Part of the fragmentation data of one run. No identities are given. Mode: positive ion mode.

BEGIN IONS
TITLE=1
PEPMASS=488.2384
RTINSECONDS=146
102.0526 9
129.1013 13
147.0742 12
152.0561 13
157.0981 11
169.1308 13
171.1510 10
185.0916 22
185.1660 15
187.1094 12
203.1063 10
214.1555 12
215.1390 100
216.1432 10
231.0969 15
243.1383 12
244.1319 14
245.1120 36
259.0889 12
268.1309 15
284.1652 9
304.1493 23
END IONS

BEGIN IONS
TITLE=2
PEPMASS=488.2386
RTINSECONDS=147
129.1000 15
143.1170 10
147.0743 12
152.0569 16
159.0791 8
169.0981 10
185.0936 22
185.1635 9
203.1018 14
215.1371 100
216.1414 18
217.1205 8
227.1032 8
229.1189 8
231.0971 14
244.1293 20
245.1131 28
258.1443 9
268.1263 8
284.1608 12
302.1693 8
304.1466 31
END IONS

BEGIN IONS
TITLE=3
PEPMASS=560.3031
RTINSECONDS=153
159.0762 10
173.0953 11
186.0867 84
187.0782 10
199.1433 16
216.0960 14
217.0847 12
227.1032 14
244.1262 19
245.1098 19
258.1056 14
258.1459 20
285.1173 11
285.1537 100
286.1570 11
302.1346 18
304.1346 10
342.1740 11
343.1644 11
384.2207 27
542.2891 12
560.3077 13
END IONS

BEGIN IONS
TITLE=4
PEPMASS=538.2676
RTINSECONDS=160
102.0524 14
129.1022 66
133.0602 100
203.1039 14
211.1431 9
216.0976 10
217.0815 10
226.0808 19
227.0650 35
229.1197 11
230.1104 10
231.0965 23
241.0856 9
242.1849 20
244.0919 65
259.0870 15
262.1024 29
373.1327 11
385.2057 19
470.3008 10
474.1811 10
538.2664 12
END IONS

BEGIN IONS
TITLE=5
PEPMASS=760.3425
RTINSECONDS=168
129.0995 13
185.0935 4
213.0882 16
229.1534 4
230.1512 5
245.1150 5
249.1087 24
326.1686 20
377.2022 15
454.2325 14
455.2293 5
456.2465 5
457.2453 4
465.2808 5
478.2515 6
654.2972 4
686.8152 5
751.8298 6
757.4011 12
758.3190 5
758.4084 20
760.3412 100
END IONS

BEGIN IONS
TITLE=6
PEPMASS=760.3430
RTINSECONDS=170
86.0935 9
129.1021 26
204.0756 7
213.0833 14
249.1082 35
250.1102 7
298.1712 9
316.1147 7
326.1684 31
377.2018 10
385.2066 7
454.2351 15
455.2432 11
465.2824 8
478.2477 13
568.2767 8
757.3527 11
757.4138 19
758.2691 8
758.3270 15
758.3941 22
760.3469 100
END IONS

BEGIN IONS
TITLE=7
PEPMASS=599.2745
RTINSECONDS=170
102.0531 13
147.0772 15
159.0767 13
173.1281 49
187.1086 14
201.1201 21
214.1220 15
227.1041 15
230.1170 18
244.1290 100
245.1217 15
260.1205 18
270.1433 15
274.1368 29
288.1610 11
354.1763 16
355.2336 13
371.1917 60
372.1999 20
398.2364 14
580.3211 15
597.3405 26
END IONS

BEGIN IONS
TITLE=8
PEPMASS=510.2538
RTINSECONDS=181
120.0795 12
136.0768 17
143.1186 15
147.0741 19
155.0805 14
157.0602 35
175.0712 47
187.1069 22
201.1226 14
203.0653 65
215.1038 14
215.1387 24
227.0984 15
228.1336 17
244.1237 15
258.1450 22
260.0880 100
309.1577 15
327.1637 24
345.1757 40
373.1693 27
447.2164 18
END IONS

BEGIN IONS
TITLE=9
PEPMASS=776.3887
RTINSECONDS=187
129.1039 8
159.1110 9
187.1046 10
201.1224 15
215.1400 10
216.0964 9
228.1363 9
230.1091 11
233.1567 11
234.1057 10
244.1289 19
247.1270 9
264.1144 9
291.1264 9
370.1738 9
373.1721 24
388.1806 100
389.1772 15
389.2035 14
414.1974 14
516.2404 12
776.3923 13
END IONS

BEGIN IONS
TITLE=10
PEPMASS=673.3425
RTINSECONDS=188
129.1027 18
136.0741 16
147.0780 22
171.1133 25
187.1071 21
201.1215 22
203.0954 23
211.1414 16
213.1574 24
215.0988 25
215.1310 19
216.0980 17
217.1187 100
227.1022 17
228.1347 19
229.1122 21
230.1112 28
242.1484 17
328.1816 28
343.1602 19
344.1553 17
358.1663 18
END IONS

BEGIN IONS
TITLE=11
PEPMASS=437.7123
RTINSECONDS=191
84.0818 16
86.0977 25
104.0511 25
110.0686 18
116.0722 15
120.0798 24
127.0882 17
129.1021 55
136.0770 17
143.1176 23
147.1102 16
166.0864 16
171.0772 40
186.1203 25
187.1086 26
213.1225 100
219.0783 96
247.0751 56
247.1087 43
263.1364 78
264.1424 24
283.1747 37
END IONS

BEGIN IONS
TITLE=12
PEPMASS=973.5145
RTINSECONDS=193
245.1360 21
342.2056 20
359.2310 23
390.1951 22
502.2842 50
546.2970 24
560.2568 25
584.2970 23
632.3027 21
670.3300 27
730.3560 29
746.3403 27
747.3530 24
774.3048 100
774.4067 20
845.4374 21
969.4458 28
969.4805 31
970.4860 69
971.4243 44
971.5087 55
973.5085 94
END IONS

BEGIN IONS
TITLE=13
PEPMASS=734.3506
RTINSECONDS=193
197.1233 13
227.0629 15
229.1166 26
245.0723 24
248.1607 15
288.1154 19
316.1130 41
349.2135 18
378.2096 34
387.1527 70
388.1676 13
397.2152 17
415.1899 27
445.2279 24
486.2271 37
504.2217 12
528.2751 29
585.2968 14
587.2883 12
599.2688 15
731.3853 36
732.3517 100
END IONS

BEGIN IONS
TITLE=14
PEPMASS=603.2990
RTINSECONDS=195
86.0955 22
143.1159 100
148.0585 17
171.1134 42
173.1307 14
183.1136 14
183.1486 11
185.0912 19
197.1288 15
199.1034 11
200.1356 18
201.1229 27
215.1372 12
228.1332 77
229.1207 17
230.1154 11
244.1310 11
245.0769 25
263.0870 65
264.0898 10
286.1365 17
313.2210 30
END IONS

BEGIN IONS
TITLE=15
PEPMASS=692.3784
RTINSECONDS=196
141.1013 15
217.1191 10
227.1713 12
240.1316 21
241.0795 20
244.1237 11
245.1064 27
259.0900 22
334.1436 10
342.1276 57
343.1279 17
344.1400 15
360.1356 33
361.1464 11
375.1375 10
413.1658 100
414.1690 25
431.1775 29
432.1726 12
479.2587 24
689.3807 23
690.3515 31
END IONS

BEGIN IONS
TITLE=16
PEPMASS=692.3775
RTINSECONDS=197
169.0959 18
203.1032 18
215.1367 12
240.1312 32
241.0786 17
245.1087 15
300.1606 14
342.1288 79
343.1364 17
343.1671 16
360.1352 37
413.1649 100
414.1634 14
428.2346 15
431.1789 35
432.1747 11
456.2377 21
520.2351 20
689.3304 17
689.3829 16
690.3399 39
692.3678 22
END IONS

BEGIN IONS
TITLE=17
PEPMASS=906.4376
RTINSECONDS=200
201.1232 14
215.1370 20
274.0997 15
279.1349 20
380.1406 16
401.2124 14
413.1659 20
416.1748 72
417.1761 14
517.2613 15
529.2648 17
545.2637 20
631.2927 39
635.2938 17
638.2703 13
656.2893 30
674.2917 31
675.3146 13
688.3013 16
769.3690 14
787.3754 53
906.4355 100
END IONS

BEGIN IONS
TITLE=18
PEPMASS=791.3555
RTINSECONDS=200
86.0976 15
159.0761 9
187.1114 10
229.1503 14
244.1343 11
245.1120 100
245.1841 9
333.1484 9
343.1868 9
346.1692 12
387.1870 14
413.1739 8
431.2540 9
478.2561 8
590.3215 9
773.3490 8
787.3970 14
787.4514 11
788.4026 17
789.3374 10
789.3878 28
791.3627 45
END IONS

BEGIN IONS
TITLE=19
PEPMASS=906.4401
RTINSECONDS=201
215.1382 18
229.1532 17
261.1547 13
279.1303 23
380.1454 16
413.1696 13
416.1785 41
444.2177 14
545.2586 15
587.2650 15
635.2768 21
656.2966 24
657.2942 17
674.3112 19
675.3002 15
676.3040 14
688.3066 15
769.3765 14
787.3849 29
888.4304 16
904.4509 14
906.4372 100
END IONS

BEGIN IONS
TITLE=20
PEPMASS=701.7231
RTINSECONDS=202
169.0986 13
187.1074 11
213.0865 9
229.1529 13
240.1351 14
241.0831 15
244.1288 13
259.0950 16
272.1620 15
316.1116 10
342.1296 76
343.1349 12
360.1399 38
413.1674 100
414.1733 25
428.2527 12
431.1772 39
432.1796 11
479.2628 10
698.3721 10
699.3737 14
699.4059 15
END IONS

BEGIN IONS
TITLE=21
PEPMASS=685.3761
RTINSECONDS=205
187.1093 28
200.1036 100
215.1361 56
217.1255 46
230.1136 80
314.1468 40
328.1630 66
344.1785 32
362.1410 31
425.1844 31
442.2177 40
458.2556 44
471.2580 30
500.2710 84
510.2720 30
527.2911 30
538.2659 61
555.2865 80
571.3124 36
668.3705 39
683.3672 45
685.3848 76
END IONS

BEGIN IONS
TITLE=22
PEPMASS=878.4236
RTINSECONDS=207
203.0982 12
213.0872 16
217.1201 9
244.1372 10
247.1304 10
258.1089 9
260.1589 9
278.1136 11
335.1291 14
374.2268 10
413.2034 25
420.2201 9
431.2155 100
432.2150 29
448.2202 34
449.2220 17
528.2421 9
545.2581 19
546.2638 9
648.2476 9
660.3047 10
878.4336 85
END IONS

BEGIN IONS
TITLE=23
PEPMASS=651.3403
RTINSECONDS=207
147.0789 25
147.1139 32
157.1332 79
185.1286 100
187.1133 27
215.1372 28
240.0958 41
243.1344 30
244.1314 27
245.1214 20
246.1806 47
258.1121 61
293.1154 29
314.1709 35
331.1931 19
371.1877 21
372.1845 19
376.2170 26
422.1502 40
513.2670 21
649.3259 88
651.3424 54
END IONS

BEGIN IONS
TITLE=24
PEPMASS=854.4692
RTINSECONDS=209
229.1544 12
328.1554 11
341.2174 12
356.1980 14
425.1807 16
441.2461 14
442.2025 15
445.2311 19
509.2885 12
523.2911 11
528.2892 11
538.2654 36
539.2579 14
555.2848 48
556.2953 20
557.2938 11
623.3475 12
640.3824 13
651.3458 31
668.3774 100
669.3790 35
670.3533 13
END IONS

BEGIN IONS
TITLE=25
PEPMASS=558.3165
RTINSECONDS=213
102.0561 47
120.0829 47
129.1021 65
130.0508 45
169.0963 99
197.1257 33
199.1791 45
201.1231 68
215.1406 46
217.1208 37
227.1035 39
229.1167 34
229.1557 38
240.1329 100
241.0802 56
275.2055 32
286.1755 100
300.1550 40
342.1289 83
342.2024 37
358.1931 99
413.1661 46
END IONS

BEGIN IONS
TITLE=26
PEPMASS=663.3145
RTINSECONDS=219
175.1167 22
201.1238 31
202.0810 29
215.1365 27
227.1758 20
229.1537 28
243.1335 23
244.1315 25
285.1180 24
303.1298 48
330.1971 39
361.1838 20
368.1490 23
386.1674 27
431.2223 19
517.2087 29
535.2159 26
628.3420 100
629.3445 36
660.3618 26
661.3202 34
663.3076 23
END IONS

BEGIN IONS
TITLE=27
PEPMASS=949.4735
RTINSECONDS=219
204.0880 12
229.1590 19
245.1281 9
263.1357 11
356.2219 8
384.2265 10
419.2059 11
444.2207 9
446.2583 13
447.1910 13
490.2231 9
500.2993 8
503.2814 18
504.2221 9
575.2971 13
585.2779 21
603.2872 26
660.3110 16
830.4127 22
831.4150 9
946.4855 10
949.4725 100
END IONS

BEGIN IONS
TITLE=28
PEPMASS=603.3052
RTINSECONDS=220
120.0798 35
129.1043 27
187.1057 25
187.1416 55
201.1245 38
215.1374 69
227.1038 28
228.1358 37
229.1187 56
229.1526 97
230.1546 26
233.1629 100
244.1235 25
258.1461 33
261.1559 44
341.2164 35
342.1989 28
342.2244 26
357.1737 26
358.1586 27
389.2157 27
601.3425 31
END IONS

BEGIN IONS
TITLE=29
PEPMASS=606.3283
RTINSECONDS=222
147.0731 5
187.1425 100
188.1440 12
201.1183 7
203.1018 6
214.1219 5
215.1397 41
216.1383 6
217.0805 5
229.1142 7
233.1626 4
243.1064 6
243.1319 6
244.1581 8
245.1111 8
263.1389 6
341.2157 45
342.2228 8
344.1734 5
393.1835 5
412.2625 5
606.3294 5
END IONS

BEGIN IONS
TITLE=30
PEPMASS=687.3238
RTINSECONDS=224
141.1004 10
183.1178 10
187.1075 11
201.1212 17
211.1441 15
215.1354 16
217.0809 16
229.1519 20
245.1120 13
261.1368 14
272.1217 10
328.2068 10
330.1743 10
340.1882 14
399.2600 17
438.1995 11
452.2818 15
476.2507 30
491.2718 12
684.3101 10
684.3911 100
685.3951 59
END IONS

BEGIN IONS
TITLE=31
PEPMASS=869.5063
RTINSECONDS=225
110.0742 13
272.1620 43
285.1511 14
343.1903 11
344.1609 28
368.1876 11
371.2264 17
398.1646 16
467.2577 36
481.2664 22
485.2698 35
497.2281 12
500.2785 13
570.3602 38
580.3428 91
581.3488 25
598.3550 100
599.3580 30
628.3256 27
683.3617 11
867.4658 32
869.5068 80
END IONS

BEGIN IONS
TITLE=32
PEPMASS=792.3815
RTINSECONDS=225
187.1097 18
215.1394 20
226.1154 13
228.1406 14
229.1508 11
244.1301 29
370.2112 11
430.2414 10
471.2576 15
528.2356 12
591.2352 14
608.2723 11
630.2896 17
651.3856 18
658.2838 18
675.3054 42
676.3063 16
775.3628 20
789.4125 35
790.3703 24
790.4044 26
792.3890 100
END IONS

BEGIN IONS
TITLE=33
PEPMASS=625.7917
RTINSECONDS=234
86.0962 4
120.0807 4
129.1008 5
147.1125 5
159.0903 3
185.1635 42
186.1648 9
187.1047 3
197.1230 3
201.1231 6
213.1579 24
214.1619 5
215.1401 3
216.0986 5
217.1188 4
243.1152 3
244.1275 3
247.1267 4
314.2012 4
622.0262 67
623.0291 100
624.0315 20
END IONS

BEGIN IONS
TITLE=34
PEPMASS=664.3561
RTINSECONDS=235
120.0633 14
129.1031 27
185.1300 14
201.1227 77
215.1380 17
219.1318 57
220.1391 15
229.1178 100
229.1526 24
230.1164 13
242.1821 13
247.1106 78
263.1388 17
330.1691 24
331.1628 14
458.2664 16
486.2543 28
599.3329 22
603.3170 25
661.3492 20
662.3580 16
664.3602 22
END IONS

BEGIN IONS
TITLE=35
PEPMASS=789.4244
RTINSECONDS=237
175.1173 7
187.1080 6
187.1383 4
201.1203 6
213.0844 10
213.1594 5
215.1415 9
228.1353 5
229.1189 6
229.1544 6
233.1525 5
243.1349 5
287.1448 4
300.1634 7
326.1733 7
343.1593 5
356.1641 4
457.2586 5
473.2357 4
655.3261 5
787.4250 8
789.4262 100
END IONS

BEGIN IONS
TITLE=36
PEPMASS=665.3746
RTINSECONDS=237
120.0650 10
129.1015 14
173.1291 17
199.1432 11
201.1218 66
215.1346 8
219.1334 44
229.1170 100
230.1202 13
244.1282 8
247.1106 13
258.1451 10
330.1609 15
369.1764 11
387.1897 13
458.2590 9
486.2537 25
513.2794 10
520.2740 15
599.3370 11
603.3084 12
665.3698 22
END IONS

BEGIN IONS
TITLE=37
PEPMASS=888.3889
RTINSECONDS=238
129.1011 9
199.1074 14
215.1376 13
244.1325 10
276.1364 10
288.1006 25
310.1700 10
343.2030 9
367.1995 16
391.1983 8
407.1686 10
420.2168 7
435.1687 9
498.2675 7
522.2073 13
561.2112 7
647.3348 8
705.3314 11
707.3173 7
715.3566 8
886.4813 8
888.3928 100
END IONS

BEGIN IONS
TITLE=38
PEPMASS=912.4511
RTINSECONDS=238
173.0945 50
187.1088 51
231.0977 43
285.1686 54
343.2011 51
358.2006 44
407.1536 100
500.2855 45
505.2252 61
558.2591 46
569.2906 51
628.3408 83
633.2905 75
695.3563 71
697.3434 44
729.3876 42
762.3213 86
801.3889 46
909.4322 76
909.5060 60
910.4359 76
910.4732 91
END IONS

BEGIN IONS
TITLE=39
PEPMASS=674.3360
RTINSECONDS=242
147.0778 17
199.1073 12
201.1208 21
213.1625 18
215.1401 27
227.1013 30
229.1141 14
229.1565 34
243.1377 26
245.1074 12
261.1263 15
300.1617 13
342.2028 17
358.1962 100
359.1976 22
459.2416 19
462.2597 19
480.2794 70
498.2893 17
554.3570 16
671.3896 28
672.4004 28
END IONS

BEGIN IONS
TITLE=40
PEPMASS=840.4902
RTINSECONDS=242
147.0775 18
173.1271 19
187.1060 22
201.1184 21
211.1438 15
215.1371 25
244.1279 25
327.1385 17
328.1864 23
376.1779 15
401.1697 19
459.2485 22
514.2449 19
556.3033 15
613.3217 23
627.3453 16
682.4211 24
683.4160 18
698.3888 20
726.4044 55
727.4083 19
840.4962 100
END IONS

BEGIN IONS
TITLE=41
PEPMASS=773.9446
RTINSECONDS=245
126.0214 4
337.2502 3
462.2654 20
463.2695 5
480.2763 100
481.2799 30
482.2766 8
498.2865 20
499.2893 6
500.2895 2
516.2974 8
517.3013 3
END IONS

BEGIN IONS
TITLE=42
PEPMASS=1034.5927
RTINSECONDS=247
126.0213 3
337.2513 2
462.2653 21
463.2687 7
464.2680 2
480.2759 100
481.2794 33
482.2783 9
498.2871 23
499.2897 7
500.2880 2
516.2972 8
517.3019 2
1031.5865 6
1032.5909 4
END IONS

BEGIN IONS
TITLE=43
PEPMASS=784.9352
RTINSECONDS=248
126.0214 8
229.1526 4
337.2364 4
338.2397 3
462.2615 23
463.2672 12
464.2688 3
480.2729 100
481.2684 36
482.2575 7
482.2877 8
498.2849 27
499.2856 14
500.2666 3
516.2909 13
517.2936 6
520.2702 7
533.3324 4
538.2776 30
539.2223 4
539.2694 12
540.2722 6
END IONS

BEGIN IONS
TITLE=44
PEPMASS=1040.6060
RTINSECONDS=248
462.2625 12
480.2737 100
481.2756 36
482.2794 9
483.2864 5
498.2910 35
499.2902 19
516.2949 28
517.3182 7
518.3033 7
520.2941 5
532.2870 10
533.3112 6
538.2938 17
539.2921 7
540.2787 11
870.1418 4
1031.5912 68
1032.5979 40
1033.5022 4
1033.6001 17
1036.6096 7
END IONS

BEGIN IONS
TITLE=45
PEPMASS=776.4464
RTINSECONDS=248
126.0215 5
337.2529 3
355.2629 4
462.2657 23
463.2701 7
464.2673 2
480.2773 100
481.2809 31
482.2776 10
483.2771 2
498.2890 24
499.2912 7
500.2910 2
516.2986 8
517.3008 2
END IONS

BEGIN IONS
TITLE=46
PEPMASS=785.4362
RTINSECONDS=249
126.0223 6
337.2499 7
355.2604 7
412.2404 3
462.2667 17
463.2668 9
464.2736 4
480.2756 100
481.2052 4
481.2791 39
482.2758 5
498.2874 30
499.2917 9
500.2900 4
516.2991 15
517.2980 7
518.2935 4
520.2754 4
533.3248 6
538.2786 33
539.2830 12
540.2838 5
END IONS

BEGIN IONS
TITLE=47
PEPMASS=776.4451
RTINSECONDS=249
126.0237 4
337.2538 3
355.2634 3
462.2675 21
463.2708 6
480.2777 100
481.2808 30
482.2790 10
483.2840 2
498.2881 24
499.2918 7
500.2879 3
516.3003 8
END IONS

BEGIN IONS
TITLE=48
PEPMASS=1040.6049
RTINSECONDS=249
462.2668 19
463.2693 8
480.2780 100
481.2789 39
482.2769 22
483.2791 8
498.2844 42
499.2848 16
500.2834 7
516.2999 35
517.2961 17
525.2241 7
533.3188 7
538.2708 21
539.2798 9
997.5721 6
1013.5898 9
1031.5945 69
1032.4680 8
1032.5953 46
1033.5785 17
1034.5814 11
END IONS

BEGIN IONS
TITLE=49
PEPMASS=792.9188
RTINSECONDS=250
126.0204 11
161.1389 5
216.1004 6
229.1226 6
229.1467 18
254.1487 5
317.1864 5
319.2392 8
337.2398 9
383.1790 5
462.2701 26
463.2534 10
480.2744 100
481.2392 12
481.2846 42
482.2845 13
483.2747 7
498.2850 13
499.2962 8
516.2911 9
516.3199 8
538.2773 16
END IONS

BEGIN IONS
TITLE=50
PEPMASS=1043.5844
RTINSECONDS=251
126.0272 5
462.2581 7
480.1755 6
480.2745 100
481.2781 32
482.2818 7
498.2854 46
499.2693 6
499.2970 9
501.2932 5
516.3038 34
517.3076 14
532.2993 5
533.3139 7
538.2877 15
539.2822 12
1013.5801 6
1031.5868 57
1032.5824 27
1033.5780 10
1033.6384 8
1034.5820 11
END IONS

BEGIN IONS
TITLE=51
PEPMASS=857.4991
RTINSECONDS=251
126.0211 16
203.1362 9
308.1931 6
337.2456 10
379.2361 6
454.2627 16
462.2698 23
480.2750 100
481.2814 40
496.2545 7
498.2365 6
498.2864 17
499.2849 7
516.2595 7
516.3007 18
517.2952 12
518.3050 8
599.8510 15
600.3766 12
600.8656 8
855.4472 7
855.4941 6
END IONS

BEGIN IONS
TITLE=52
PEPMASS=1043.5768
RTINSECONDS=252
337.2609 8
462.2700 28
480.2786 100
481.2763 23
482.2716 24
483.2791 10
498.2849 36
499.2889 22
516.2950 49
517.2797 7
532.2955 9
533.3220 10
538.2754 34
538.4247 6
539.2756 13
785.7681 6
792.9152 7
1031.5865 58
1032.5952 34
1033.5853 30
1034.5833 11
1043.5677 7
END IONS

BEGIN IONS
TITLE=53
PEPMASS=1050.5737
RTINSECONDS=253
462.2690 17
463.2670 5
480.2758 100
481.2462 11
481.2827 16
483.9430 4
498.2922 22
499.2892 4
516.2881 21
517.3009 8
532.2825 13
533.3105 9
534.2941 14
534.3389 4
538.2797 55
539.2818 10
540.2822 9
792.4335 4
1031.5919 27
1032.6041 15
1033.5813 10
1034.6005 5
END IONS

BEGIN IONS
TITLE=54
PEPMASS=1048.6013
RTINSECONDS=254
126.0240 6
355.2606 4
462.2654 28
463.2676 7
470.2677 4
478.2499 6
480.2782 100
481.2771 22
482.2875 10
498.2928 30
499.2870 5
514.2838 4
516.2966 13
517.3015 4
532.2914 10
538.2870 16
539.2745 6
540.2865 3
879.4935 4
997.4913 3
1031.5955 11
1032.5891 7
END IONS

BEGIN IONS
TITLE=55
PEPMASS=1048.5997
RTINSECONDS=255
244.1285 4
263.1468 4
355.2557 4
462.2663 20
463.2675 4
478.2609 10
480.2737 100
481.2317 3
481.2774 22
482.2826 10
496.2733 4
498.2451 6
498.2858 20
499.2852 7
516.2993 4
518.3004 5
532.2994 8
533.2897 4
538.2809 26
539.2599 3
1031.5742 6
1032.5940 5
END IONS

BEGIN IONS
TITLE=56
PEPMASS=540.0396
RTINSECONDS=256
110.0737 11
120.0805 96
121.0808 7
126.0218 7
148.0022 100
159.0858 9
191.1166 9
205.1000 15
213.1584 6
229.1169 8
229.1532 8
240.1299 8
272.1704 10
413.2640 12
484.2442 17
485.2448 9
502.2545 50
503.2634 15
504.2624 6
520.2688 50
521.2585 19
538.2813 43
END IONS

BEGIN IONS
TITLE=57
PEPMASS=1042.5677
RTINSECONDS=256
460.2456 7
462.2628 17
480.2705 100
481.2845 16
482.2784 10
496.2704 14
498.2860 34
499.2906 11
500.2842 7
514.2759 11
516.2875 27
517.2983 10
528.2303 8
532.2502 8
532.2990 22
537.2541 8
538.2794 29
539.2728 11
1031.5861 49
1032.5693 20
1033.5767 15
1033.6244 10
END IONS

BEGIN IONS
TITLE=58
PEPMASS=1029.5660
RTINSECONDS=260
126.0200 3
335.2371 2
337.2499 3
353.2417 4
460.2507 4
462.2615 12
463.2637 4
478.2606 18
479.2688 5
480.2744 39
481.2798 10
482.2790 3
496.2705 100
497.2740 29
498.2823 14
499.2840 4
500.2905 2
514.2807 14
515.2846 6
516.3069 4
520.2629 2
536.2625 3
END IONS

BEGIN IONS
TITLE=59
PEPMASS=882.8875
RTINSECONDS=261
147.1125 10
250.1216 45
388.0996 30
438.1868 24
473.1877 23
496.2745 14
501.1817 84
502.1819 20
525.2145 11
572.2197 92
573.2272 22
582.2391 13
643.2562 100
644.2596 36
645.2559 13
756.3441 81
757.3430 34
811.3035 37
812.3083 20
855.4014 55
856.4148 33
882.8925 14
END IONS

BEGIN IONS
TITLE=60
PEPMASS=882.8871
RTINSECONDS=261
147.1142 15
177.0548 17
250.1207 53
388.0955 46
438.1797 23
441.1947 59
442.1976 16
473.1855 40
501.1782 84
502.1888 20
572.2133 84
573.2192 30
582.2390 16
643.2552 100
644.2521 45
696.2763 24
756.3323 63
757.3350 29
811.2947 43
855.4053 49
856.4048 18
882.8877 16
END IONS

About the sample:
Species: Mus musculus
Acquired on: maXis
Sample: material: duodenum; extract: methanol-water (7:3); background: antibiotic treated (ampicillin, vancomycin, neomycin, metronidazole); treatment: vehicle gavage; method: C18 reverse phase, ESI positive, maXis Impact HD; health: healthy
Data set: Antibiotic Mice All Tissue
